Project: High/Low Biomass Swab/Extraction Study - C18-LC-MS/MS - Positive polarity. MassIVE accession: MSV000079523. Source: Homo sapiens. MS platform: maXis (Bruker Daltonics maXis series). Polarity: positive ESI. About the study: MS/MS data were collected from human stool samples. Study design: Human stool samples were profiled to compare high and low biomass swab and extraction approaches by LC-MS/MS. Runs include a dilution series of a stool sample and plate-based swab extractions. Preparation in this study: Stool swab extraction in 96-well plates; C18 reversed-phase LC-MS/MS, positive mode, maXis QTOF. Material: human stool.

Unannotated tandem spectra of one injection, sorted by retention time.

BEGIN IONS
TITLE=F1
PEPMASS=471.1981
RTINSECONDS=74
97.0997 16
110.0618 20
130.1582 16
160.0909 17
205.1079 17
227.0732 19
249.0844 17
261.1101 38
261.1444 16
262.1125 28
273.0130 16
313.0546 21
331.1002 16
337.1063 100
338.1070 17
371.0830 17
378.1210 18
431.2674 19
END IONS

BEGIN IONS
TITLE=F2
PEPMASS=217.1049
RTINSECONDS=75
105.0340 29
129.9836 20
143.1098 19
157.0848 45
159.0949 23
165.0134 23
178.9999 25
180.0068 20
186.0587 19
187.0417 20
189.0675 20
191.0560 23
191.0876 20
193.1296 20
195.0460 19
204.0536 19
212.9490 31
217.1055 100
END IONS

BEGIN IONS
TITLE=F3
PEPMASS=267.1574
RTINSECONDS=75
126.9482 21
133.0456 32
134.9374 23
135.0987 30
158.0772 23
160.9987 24
167.0809 29
175.0479 24
179.1116 20
180.0975 21
189.1495 27
222.1507 21
232.1372 25
240.0276 28
240.0492 21
241.0236 24
243.0310 22
267.1537 100
END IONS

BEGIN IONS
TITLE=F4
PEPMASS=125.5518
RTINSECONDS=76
83.0505 25
84.9592 100
93.9872 30
95.0476 26
96.9919 29
97.0643 68
102.0030 28
107.0828 17
109.0629 30
END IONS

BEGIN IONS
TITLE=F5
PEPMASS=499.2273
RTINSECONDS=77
108.9113 21
181.0138 23
191.0574 21
199.0287 22
203.0259 23
233.0837 22
261.1094 100
337.1037 68
338.1101 32
365.1356 94
366.1368 30
372.1253 29
387.1003 23
419.9957 25
429.0157 23
437.1958 21
480.1560 21
483.1493 24
END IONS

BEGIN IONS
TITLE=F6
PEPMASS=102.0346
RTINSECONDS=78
79.0186 100
84.9640 49
85.0300 49
88.0227 60
91.0283 51
END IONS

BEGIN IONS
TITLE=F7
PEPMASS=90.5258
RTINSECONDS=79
75.0231 22
79.0204 58
87.5063 32
88.0227 100
88.5247 77
END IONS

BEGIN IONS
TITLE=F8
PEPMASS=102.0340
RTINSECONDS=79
79.0172 100
84.9585 7
88.0228 83
88.0674 5
88.1024 11
88.9236 4
89.1018 4
90.9448 4
91.0293 16
91.9411 4
97.0290 37
97.9361 20
98.0246 4
100.0269 11
END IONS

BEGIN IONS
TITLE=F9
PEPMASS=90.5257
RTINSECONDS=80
79.5194 51
88.0230 100
88.0464 23
END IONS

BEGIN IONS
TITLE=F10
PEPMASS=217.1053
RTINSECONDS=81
91.0567 13
95.0476 12
105.0379 15
107.0869 13
139.9086 15
147.0815 11
155.0125 11
157.0876 15
169.0656 12
173.0462 14
183.1413 14
184.1166 13
196.0388 12
198.0734 15
199.0203 13
199.0998 18
204.0535 14
217.1054 100
END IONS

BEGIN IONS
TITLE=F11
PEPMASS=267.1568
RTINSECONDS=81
89.0586 21
94.0674 32
107.0458 21
115.0756 21
125.1001 22
167.0783 19
181.0513 22
191.0107 22
197.0227 20
203.0250 25
213.0767 21
223.1356 21
227.0461 25
233.0742 19
248.0686 21
249.1439 24
255.0691 34
267.1567 100
END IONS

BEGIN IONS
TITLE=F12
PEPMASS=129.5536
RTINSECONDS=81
83.0469 29
84.9639 39
89.9973 36
91.0263 30
100.0367 33
101.0575 35
111.0443 26
111.0778 21
113.0595 100
116.0374 38
117.0440 9
118.0485 39
END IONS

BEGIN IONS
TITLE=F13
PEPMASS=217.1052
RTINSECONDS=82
88.9536 18
91.0510 20
92.0612 18
100.0447 20
105.0337 62
125.1001 25
160.9914 29
177.9773 20
178.9973 19
179.0585 20
183.1010 24
190.0885 18
195.0484 44
197.0157 27
200.0828 21
207.0572 19
215.0577 20
217.1055 100
END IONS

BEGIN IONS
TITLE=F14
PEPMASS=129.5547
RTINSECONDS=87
84.9577 52
87.0269 61
91.0357 27
100.9295 61
101.0614 69
105.0393 52
106.0401 65
109.0388 71
111.0400 42
113.0604 83
114.0456 90
118.0419 64
119.9178 76
124.0459 60
125.0133 43
126.0535 82
127.0541 100
128.0413 45
END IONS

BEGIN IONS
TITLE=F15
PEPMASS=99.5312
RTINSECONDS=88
87.0085 19
97.0284 100
END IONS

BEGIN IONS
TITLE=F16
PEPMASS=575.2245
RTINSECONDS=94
161.0230 17
185.0756 14
199.1074 19
258.1074 19
261.1089 59
263.1144 16
265.1436 16
337.1035 100
338.1071 17
344.0345 16
365.1388 73
366.1440 25
397.0089 18
416.1299 21
431.1229 17
443.0186 15
511.1861 15
537.9271 15
END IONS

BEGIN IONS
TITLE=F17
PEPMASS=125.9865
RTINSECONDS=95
84.9585 41
97.9892 51
101.1115 47
107.0870 100
108.9903 36
113.0246 59
END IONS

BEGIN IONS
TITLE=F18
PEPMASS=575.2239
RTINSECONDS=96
104.1062 11
121.0507 10
143.1324 10
163.0705 10
210.8220 11
217.0450 10
233.0821 10
261.1108 54
291.1594 10
337.1053 100
338.1100 22
345.1049 10
365.1363 65
365.1717 18
366.1399 14
371.1291 15
415.1572 11
502.9709 10
END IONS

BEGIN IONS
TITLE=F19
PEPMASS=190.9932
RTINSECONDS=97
87.0456 40
121.9692 37
125.9858 73
131.0913 39
137.0613 44
139.9776 65
144.0019 39
145.0201 43
148.9743 53
149.9656 42
150.9731 42
155.0686 38
161.0230 39
166.9815 64
167.9778 100
170.0883 42
172.0516 44
173.0807 43
END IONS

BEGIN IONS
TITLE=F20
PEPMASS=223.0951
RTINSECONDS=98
95.0457 31
111.0444 29
111.9639 25
141.9574 32
147.0479 35
161.9123 25
163.1111 37
178.0490 34
179.0718 32
183.0849 36
188.0218 28
188.1446 26
189.1331 36
192.0701 38
195.0908 36
202.1431 45
216.0941 35
223.0932 100
END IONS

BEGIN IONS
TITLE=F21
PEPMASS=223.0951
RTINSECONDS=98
81.0712 65
98.9738 86
140.0451 54
154.0759 59
159.9715 100
161.0061 59
164.0826 49
179.0054 47
183.0419 55
186.1293 47
194.9937 47
198.9448 76
199.1018 52
201.0737 49
204.9713 65
212.0971 51
215.0652 64
217.0421 55
END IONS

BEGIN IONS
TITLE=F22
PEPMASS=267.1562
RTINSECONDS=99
111.0444 40
132.1035 44
135.1043 51
146.0563 40
171.0829 41
181.1317 53
184.0601 52
186.0751 41
191.0795 51
206.1200 58
209.1117 82
217.0743 44
221.0764 40
248.0970 60
249.0468 41
249.1482 44
255.1011 45
267.1599 100
END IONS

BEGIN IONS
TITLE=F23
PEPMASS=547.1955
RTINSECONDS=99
188.0687 38
199.0598 17
205.0988 39
230.1062 17
267.0117 18
267.1579 22
307.0961 18
337.1055 100
345.1663 18
359.1320 17
362.0390 20
365.1370 27
389.1531 17
403.0853 18
429.9102 18
450.0728 20
470.1972 26
501.1445 19
END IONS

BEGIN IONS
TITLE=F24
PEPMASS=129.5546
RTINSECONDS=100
87.0272 49
91.0302 42
97.9814 52
108.9592 47
109.0424 53
111.0403 35
111.9682 32
111.9872 26
112.0840 28
113.0586 39
114.0416 23
116.0033 30
118.0475 46
127.0559 100
END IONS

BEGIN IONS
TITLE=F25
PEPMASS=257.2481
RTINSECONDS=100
85.1015 49
91.0530 48
143.1111 50
160.9960 73
163.0730 100
164.9038 54
167.0606 58
178.0783 50
188.0848 59
199.0683 53
204.0474 49
220.2202 56
221.1357 64
236.0739 52
239.1312 60
239.1495 81
241.0671 60
248.0815 81
END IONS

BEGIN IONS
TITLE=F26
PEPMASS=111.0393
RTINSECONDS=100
87.0032 79
88.0225 48
97.0306 87
98.8947 19
100.0130 100
100.0329 93
102.0373 72
106.0342 73
END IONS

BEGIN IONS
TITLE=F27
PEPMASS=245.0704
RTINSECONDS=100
101.0776 69
123.0790 100
130.0835 59
145.0825 50
153.0855 69
157.0143 50
158.0724 51
169.0374 55
169.0865 49
172.0936 56
177.0292 57
180.0924 49
181.0890 65
186.1119 49
198.9589 60
203.0461 53
211.1370 50
227.0255 50
END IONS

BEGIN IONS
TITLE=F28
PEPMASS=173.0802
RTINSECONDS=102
88.0130 55
109.1022 89
110.0098 53
113.0967 51
118.0444 58
122.0372 53
125.9870 50
126.1053 54
127.0752 52
128.1114 73
138.0268 69
140.9833 52
143.9973 50
145.0538 58
150.0152 98
154.0489 58
155.1064 100
161.0762 63
END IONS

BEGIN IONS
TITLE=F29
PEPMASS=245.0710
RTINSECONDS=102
95.1019 63
121.0638 61
121.1250 52
139.0375 48
149.0630 52
151.0406 43
152.1103 48
153.0893 50
167.0681 59
167.1143 63
179.0771 67
181.0558 65
181.0942 58
185.0675 48
198.9812 45
217.0836 100
225.0894 52
241.0021 45
END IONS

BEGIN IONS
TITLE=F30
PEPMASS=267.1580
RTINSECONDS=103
95.0844 65
109.0256 76
125.0981 91
142.9635 64
154.0709 67
167.0835 100
171.0855 69
187.0844 70
198.0176 67
199.0569 68
203.0374 70
209.1212 75
239.1476 72
243.0373 64
245.1744 77
247.0615 72
249.0273 64
258.0915 65
END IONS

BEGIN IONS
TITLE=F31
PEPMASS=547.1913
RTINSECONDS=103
188.0704 35
189.0675 19
199.0612 18
237.0767 18
238.9355 18
255.1200 19
265.0756 20
327.3305 21
337.1016 100
338.1071 40
339.1087 24
363.1065 19
365.1460 23
394.1184 20
407.0546 20
434.0796 34
440.0150 18
524.1778 21
END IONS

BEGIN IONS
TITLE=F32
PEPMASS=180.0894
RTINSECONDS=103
105.0336 91
107.0870 52
109.0442 50
121.0638 55
139.9684 61
143.9957 49
144.8381 53
157.9748 67
159.0963 65
161.0760 58
162.0818 100
166.0560 62
168.0309 54
168.0693 62
171.0849 50
172.0751 68
174.9928 52
180.0928 64
END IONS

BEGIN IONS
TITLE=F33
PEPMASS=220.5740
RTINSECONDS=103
95.0515 70
132.9677 67
137.0589 66
139.0821 63
142.0403 87
161.0154 87
166.0264 78
167.0707 81
171.0907 66
179.0000 76
191.0635 92
193.0799 99
195.0547 91
197.0201 67
197.9253 66
199.0838 71
200.0790 72
209.0699 100
END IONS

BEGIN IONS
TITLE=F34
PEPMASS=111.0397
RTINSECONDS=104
79.0205 74
81.9364 40
87.0048 76
88.0259 100
88.0502 81
96.0076 12
97.0263 69
98.8927 22
99.0133 66
101.0515 76
109.0276 58
END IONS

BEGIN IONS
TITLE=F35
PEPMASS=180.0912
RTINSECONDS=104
93.0367 99
95.9706 66
96.0466 77
105.0342 73
114.0457 99
121.9690 69
124.0483 73
138.0406 80
138.9883 69
139.0390 100
151.0748 86
154.9878 90
157.0466 90
157.9748 87
163.0959 87
171.0812 80
172.0960 90
173.0639 100
END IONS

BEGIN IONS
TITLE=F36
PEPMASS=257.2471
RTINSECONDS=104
103.0762 43
105.0337 79
141.0586 40
160.9877 43
162.0034 44
163.0721 57
164.0797 42
171.0933 45
172.0621 43
185.0671 44
200.0821 46
205.0652 45
215.0578 52
238.0880 41
239.1304 61
239.1555 77
248.0920 56
257.2449 100
END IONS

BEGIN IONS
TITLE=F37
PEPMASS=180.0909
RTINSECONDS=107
95.0496 33
105.0349 76
109.0443 51
123.0407 33
127.0559 30
129.0379 26
135.1201 29
139.9817 29
143.1074 31
149.0486 34
151.0564 30
158.9785 27
159.0863 32
163.0275 59
166.0610 61
170.9036 26
171.0836 66
180.0897 100
END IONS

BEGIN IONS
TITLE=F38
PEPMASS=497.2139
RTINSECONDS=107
137.0614 16
152.0417 11
227.0943 11
251.1252 13
254.0480 20
259.0956 11
261.1080 37
276.1793 13
296.0688 16
304.9885 13
305.0753 12
333.0824 12
337.1059 100
338.1083 36
338.1429 17
339.1028 15
365.1351 49
366.1375 18
END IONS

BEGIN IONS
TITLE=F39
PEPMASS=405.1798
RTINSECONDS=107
105.0326 59
125.0946 31
163.0745 39
181.0531 54
188.0734 42
199.0637 71
205.1038 43
218.0774 31
219.0886 29
241.0949 34
243.0964 32
245.0723 100
252.0744 29
260.0854 30
263.0788 65
277.0788 32
281.0044 29
359.1746 43
END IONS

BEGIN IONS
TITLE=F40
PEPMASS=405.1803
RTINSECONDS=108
105.0374 21
163.0748 25
171.1364 17
179.0186 16
199.0630 33
211.0299 20
217.0708 21
232.0495 16
235.0423 16
244.0830 20
245.0717 100
247.0642 25
263.0788 30
276.9760 17
298.2380 16
326.0944 17
340.1111 16
405.1855 37
END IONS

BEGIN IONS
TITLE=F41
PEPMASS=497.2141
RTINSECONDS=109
185.0851 16
222.0856 10
223.1001 9
236.9023 8
249.0431 9
254.1060 9
261.1070 17
268.1727 8
275.0668 9
301.1304 9
313.9206 10
321.2584 10
337.1063 100
338.1076 16
365.1379 34
384.0321 9
460.1076 9
469.3138 9
END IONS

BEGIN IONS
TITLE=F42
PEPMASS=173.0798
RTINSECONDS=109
95.0883 60
102.8583 50
104.0089 37
109.1045 35
110.0047 40
111.0737 36
113.0606 46
114.0925 41
132.0043 68
137.0614 39
138.0207 50
138.0990 38
155.1065 91
157.0941 42
158.9609 42
159.0411 49
163.0576 41
173.0805 100
END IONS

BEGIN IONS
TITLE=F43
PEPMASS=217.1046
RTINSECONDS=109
89.9936 66
92.0593 52
144.0819 41
148.9902 41
158.0773 43
160.9887 56
162.0287 43
165.0748 49
181.0755 46
183.1017 42
184.0951 49
195.0471 49
200.0692 41
201.1129 75
204.0524 50
208.1201 46
215.0345 44
217.1047 100
END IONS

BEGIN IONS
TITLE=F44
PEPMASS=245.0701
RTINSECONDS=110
100.0347 22
105.0332 21
127.1050 21
137.0216 22
139.0797 25
160.9851 21
167.0809 41
170.0623 28
171.0802 20
173.0492 25
181.0546 33
185.0755 20
185.1080 20
191.0766 28
192.0756 20
199.0642 35
217.0772 21
245.0692 100
END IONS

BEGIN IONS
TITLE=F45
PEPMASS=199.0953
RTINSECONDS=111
91.0599 59
99.0410 50
123.0470 100
140.0454 40
155.0178 41
158.0322 47
158.0597 51
159.9676 47
165.0798 44
166.0596 42
169.0992 53
171.0852 53
175.0769 50
180.0893 51
181.9862 52
186.0696 56
191.0904 44
193.1269 53
END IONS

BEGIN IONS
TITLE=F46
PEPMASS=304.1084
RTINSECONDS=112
85.0629 16
97.0272 16
123.0825 19
137.0599 100
143.1076 31
147.0285 16
149.0290 20
167.0655 18
179.0452 19
187.0390 16
198.0903 18
199.0989 16
219.0619 16
241.1409 20
245.0698 30
263.0800 28
265.0659 17
293.8865 20
END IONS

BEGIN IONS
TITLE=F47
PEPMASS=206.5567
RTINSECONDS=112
78.0319 50
105.0310 91
137.1008 38
139.0352 37
139.0563 54
143.9971 53
151.0748 45
169.0818 100
173.0676 45
175.0453 51
175.0927 46
185.0512 46
188.0683 39
192.0370 45
194.0591 42
195.0908 49
196.0784 55
198.1770 37
END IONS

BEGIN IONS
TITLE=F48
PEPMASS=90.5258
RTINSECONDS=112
79.0182 100
81.5176 14
88.0223 49
88.5284 22
90.5281 19
END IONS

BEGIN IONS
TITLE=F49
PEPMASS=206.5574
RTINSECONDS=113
129.0355 52
133.0984 50
146.0129 46
147.0285 43
150.0233 40
151.0707 62
152.0784 41
153.0902 42
155.1041 84
158.0747 64
160.9927 70
169.0885 53
177.0793 46
178.0701 48
187.1129 41
188.0668 47
189.0484 39
195.0468 100
END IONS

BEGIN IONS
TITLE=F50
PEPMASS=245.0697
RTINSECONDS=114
97.1056 71
111.0465 63
114.0627 69
137.1335 82
151.0846 72
152.0564 69
158.9910 67
169.0502 63
171.0725 76
173.1304 85
181.0889 76
183.0957 64
187.0935 87
194.0758 69
199.0602 69
217.0822 79
229.0820 65
231.0451 100
END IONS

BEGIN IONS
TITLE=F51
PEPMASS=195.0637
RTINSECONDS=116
105.0415 23
121.1054 24
122.1051 23
132.0751 24
135.0992 22
137.0217 23
138.0406 25
148.9781 22
152.9673 28
155.0398 25
158.0622 27
164.0469 30
167.0707 23
172.0751 24
178.0559 26
181.0407 27
187.0581 30
195.0677 100
END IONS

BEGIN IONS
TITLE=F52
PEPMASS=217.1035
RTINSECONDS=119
99.0410 26
105.0327 40
111.0792 28
123.0406 26
125.9801 33
135.0252 30
137.1032 28
144.0807 32
148.0598 28
168.1672 34
174.9954 33
183.1033 65
187.0798 27
187.1424 28
195.0460 28
204.0529 29
205.0509 27
217.1050 100
END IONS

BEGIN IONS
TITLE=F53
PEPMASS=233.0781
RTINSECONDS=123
83.0867 12
86.0979 11
105.0326 18
110.1076 11
119.0356 14
125.0423 12
127.0781 13
139.1101 11
163.0269 13
196.1102 16
198.1237 12
209.0642 19
209.0904 11
210.1815 12
212.0576 17
220.9875 13
225.0612 12
233.0778 100
END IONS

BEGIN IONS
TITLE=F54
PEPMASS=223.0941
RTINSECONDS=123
97.9931 5
113.0626 5
116.9344 5
131.0011 4
132.0865 5
159.0644 5
161.1365 5
182.0747 4
184.1949 5
192.0949 4
195.0769 6
199.0821 5
201.0929 5
202.0724 4
207.0958 6
207.1413 4
213.0797 4
223.0953 100
END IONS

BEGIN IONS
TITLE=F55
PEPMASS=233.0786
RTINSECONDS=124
86.0615 18
86.0966 14
167.1117 18
172.0972 35
173.1031 19
182.9853 16
189.0511 17
194.0659 16
195.0380 22
197.0154 22
197.1220 18
199.1298 24
206.1199 18
209.0631 16
212.0691 15
212.1085 16
224.0662 15
233.0787 100
END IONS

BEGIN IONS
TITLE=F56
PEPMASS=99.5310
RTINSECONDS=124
97.0272 100
END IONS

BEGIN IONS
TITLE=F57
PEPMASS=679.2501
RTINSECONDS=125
170.0079 9
185.1134 10
293.2290 11
335.1601 7
337.1040 50
338.1075 17
343.1610 8
361.1103 10
365.1365 100
366.1348 25
367.1516 11
389.1333 7
435.1157 8
480.1257 8
480.6530 10
517.1343 11
564.1779 7
590.9913 7
END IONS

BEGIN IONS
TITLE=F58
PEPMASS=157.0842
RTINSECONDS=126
93.0692 21
95.9724 25
97.0271 21
97.0650 46
109.9825 31
113.9671 24
117.1107 21
124.0438 21
129.0852 22
133.0525 34
136.0482 19
137.0565 20
139.0351 27
139.0743 50
139.0960 18
139.1171 26
141.0944 23
157.0839 100
END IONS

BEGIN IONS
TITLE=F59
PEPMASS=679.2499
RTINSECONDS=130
293.0161 8
295.0840 8
318.1228 10
329.2685 7
336.1041 10
337.1044 52
338.1075 15
340.1402 9
353.1324 8
358.8605 8
365.1351 100
366.1407 27
394.2406 8
417.0754 7
441.2139 8
509.6229 8
521.1005 8
599.1586 8
END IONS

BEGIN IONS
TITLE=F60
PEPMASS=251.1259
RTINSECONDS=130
95.0495 12
137.0557 13
151.0368 22
153.1148 14
154.0190 13
165.0977 14
173.0911 15
180.0735 12
184.0168 15
185.1053 14
191.0052 13
193.1185 12
194.0868 15
201.0732 13
206.0714 14
225.1120 13
230.1006 13
251.1292 100
END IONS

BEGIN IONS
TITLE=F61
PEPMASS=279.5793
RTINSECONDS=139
95.0474 21
98.9748 27
135.0875 20
140.9806 20
149.0236 42
149.0641 25
169.0509 31
173.0622 20
181.0352 21
202.0186 22
219.0602 27
229.0576 20
244.1604 26
259.0657 40
261.1301 20
263.0955 20
268.0700 100
277.0748 40
END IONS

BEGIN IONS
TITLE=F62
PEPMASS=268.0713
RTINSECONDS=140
95.0844 65
99.0469 66
140.0779 67
143.1037 63
177.0951 60
183.0982 70
184.0680 62
189.9980 62
193.0522 61
199.9919 67
226.0824 76
226.9771 61
233.2290 60
239.0951 67
251.1307 64
251.1648 100
255.0690 62
258.0817 69
END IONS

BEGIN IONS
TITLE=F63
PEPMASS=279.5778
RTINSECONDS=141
93.0060 14
149.0231 31
158.9945 14
175.0361 19
185.0804 33
187.0989 15
191.0383 15
191.1482 14
195.0603 14
199.0496 15
205.0807 22
253.0586 17
259.0641 50
261.1336 16
263.0967 27
268.0707 100
269.0747 18
277.0732 38
END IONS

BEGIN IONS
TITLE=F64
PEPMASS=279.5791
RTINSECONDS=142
98.9741 14
105.0333 12
124.9918 13
149.0238 11
170.0576 19
183.0672 12
185.0095 15
185.0816 19
207.1346 11
221.0812 26
223.0547 33
223.1031 15
243.1582 13
250.1021 11
259.0640 49
263.0934 13
268.0708 100
277.0756 19
END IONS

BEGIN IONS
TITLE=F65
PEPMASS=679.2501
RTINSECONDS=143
140.0545 10
185.0892 10
203.1411 11
289.0498 11
309.1749 15
325.1733 11
333.1294 12
337.1054 88
338.1067 19
340.1111 13
348.1312 15
365.1362 100
365.8661 13
366.1353 35
367.1031 10
380.1458 11
452.1631 17
507.1263 11
END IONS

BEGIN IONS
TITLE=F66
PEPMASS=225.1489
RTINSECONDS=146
85.0280 68
109.0981 98
113.0647 66
123.1160 100
155.0666 86
167.0525 56
181.0492 80
181.0850 60
181.1208 60
188.9608 57
194.0590 68
195.0768 65
202.0667 55
204.0802 64
207.1381 64
209.0876 55
209.1192 77
225.1459 62
END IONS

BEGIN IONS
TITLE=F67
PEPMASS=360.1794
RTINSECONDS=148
101.0635 11
105.0323 23
146.1234 10
163.0743 100
164.0800 20
183.1004 10
202.0950 12
229.0878 12
248.1250 11
250.0974 11
258.1105 11
263.8888 11
272.0741 11
275.1358 11
284.1053 12
299.0555 10
343.1351 20
343.1904 16
END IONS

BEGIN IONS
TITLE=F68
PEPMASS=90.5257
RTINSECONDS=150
88.0222 100
END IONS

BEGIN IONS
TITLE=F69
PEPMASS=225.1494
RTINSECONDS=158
97.9636 43
105.0740 42
107.0870 50
123.0849 60
139.0352 44
139.0774 43
140.1180 48
147.0840 46
151.0781 72
165.0888 83
167.0398 43
185.0756 48
191.1078 52
194.0868 50
203.0742 45
207.1357 100
222.0767 53
225.1462 60
END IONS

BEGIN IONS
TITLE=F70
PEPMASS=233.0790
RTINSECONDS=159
141.0893 18
146.9635 24
157.0490 23
158.1022 17
172.0975 97
179.0006 18
180.0629 21
190.0594 22
194.1007 20
197.1221 27
214.1495 38
215.1211 22
215.1435 22
217.1329 20
219.0972 18
222.0885 19
227.1870 19
233.0780 100
END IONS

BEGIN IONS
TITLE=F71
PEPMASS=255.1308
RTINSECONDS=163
107.0499 9
125.0601 12
130.0425 7
149.0996 7
151.0894 7
151.1139 11
163.0751 10
165.0883 10
169.0895 9
172.0992 11
195.0992 100
196.1039 18
197.0799 15
197.1140 18
227.0731 7
237.1092 10
237.1481 10
239.1522 9
END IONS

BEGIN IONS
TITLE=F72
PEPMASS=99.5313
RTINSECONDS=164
82.0444 100
97.0272 58
END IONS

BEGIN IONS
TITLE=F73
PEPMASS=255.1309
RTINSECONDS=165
103.0499 15
105.0312 17
133.0981 25
163.0756 24
172.0949 51
180.1029 16
190.0228 16
195.0987 100
196.1062 18
197.0787 43
210.0109 17
213.0398 30
224.0483 19
237.0226 15
237.2267 18
239.0952 16
239.1477 33
255.1314 52
END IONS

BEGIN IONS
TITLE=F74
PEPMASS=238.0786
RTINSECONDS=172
105.0359 32
123.0759 18
131.0443 13
133.0933 12
150.0891 13
163.0767 100
168.0744 13
169.0451 24
175.0769 14
191.0739 13
192.1007 17
203.0912 14
215.0548 26
219.0737 13
221.0796 18
221.1156 14
228.0719 12
238.0779 62
END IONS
